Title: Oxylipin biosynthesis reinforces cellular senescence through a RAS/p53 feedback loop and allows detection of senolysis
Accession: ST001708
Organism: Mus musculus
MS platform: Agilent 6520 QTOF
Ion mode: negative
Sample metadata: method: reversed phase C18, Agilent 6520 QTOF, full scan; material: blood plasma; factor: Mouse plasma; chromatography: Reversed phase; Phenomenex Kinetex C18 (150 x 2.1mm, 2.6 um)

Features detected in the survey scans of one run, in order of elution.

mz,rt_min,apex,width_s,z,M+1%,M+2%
621.551,29.64,1.5e3,11,-,-,-
808.414,29.66,1.7e3,21,-,-,-
514.896,29.66,1.3e3,8,-,-,-
693.349,29.66,1.2e3,9,-,-,-
157.050,29.68,2.0e3,60,-,-,-
151.039,29.68,1.5e3,9,-,-,-
715.598,29.68,1.5e3,20,-,-,-
167.139,29.68,1.2e3,14,-,-,-
947.789,29.68,1.2e3,18,-,-,-
849.703,29.68,1.1e3,12,-,-,-
1133.877,29.68,8.9e2,11,-,-,-
633.612,29.69,2.5e3,11,-,-,-
701.574,29.69,2.4e3,21,-,-,-
135.080,29.69,1.3e3,18,-,-,-
179.138,29.69,1.1e3,12,-,-,-
817.688,29.69,1.1e3,9,-,-,-
997.078,29.69,1.0e3,11,-,-,-
732.669,29.69,9.2e2,20,-,-,-
679.574,29.71,2.4e3,9,-,-,-
875.734,29.71,1.6e3,7,-,-,-
739.552,29.71,1.5e3,13,-,-,-
273.134,29.71,1.4e3,18,-,-,-
533.390,29.71,1.4e3,11,-,-,-
995.716,29.71,1.3e3,16,-,-,-
661.597,29.73,1.9e3,18,-,-,-
793.658,29.73,1.4e3,9,-,-,-
353.336,29.73,1.4e3,23,-,-,-
759.677,29.73,1.3e3,8,-,-,-
195.131,29.75,2.4e3,8,-,-,-
179.101,29.75,2.0e3,12,-,-,-
167.102,29.75,2.0e3,9,-,-,-
311.975,29.75,1.8e3,72,-,-,-
84.013,29.75,1.6e3,22,-,-,-
507.462,29.75,1.6e3,15,-,-,-
607.516,29.75,1.5e3,6,-,-,-
365.338,29.75,1.4e3,10,-,-,-
786.573,29.75,1.3e3,18,-,-,-
89.033,29.75,1.2e3,8,-,-,-
977.801,29.75,8.9e2,12,-,-,-
557.445,29.75,8.5e2,12,-,-,-
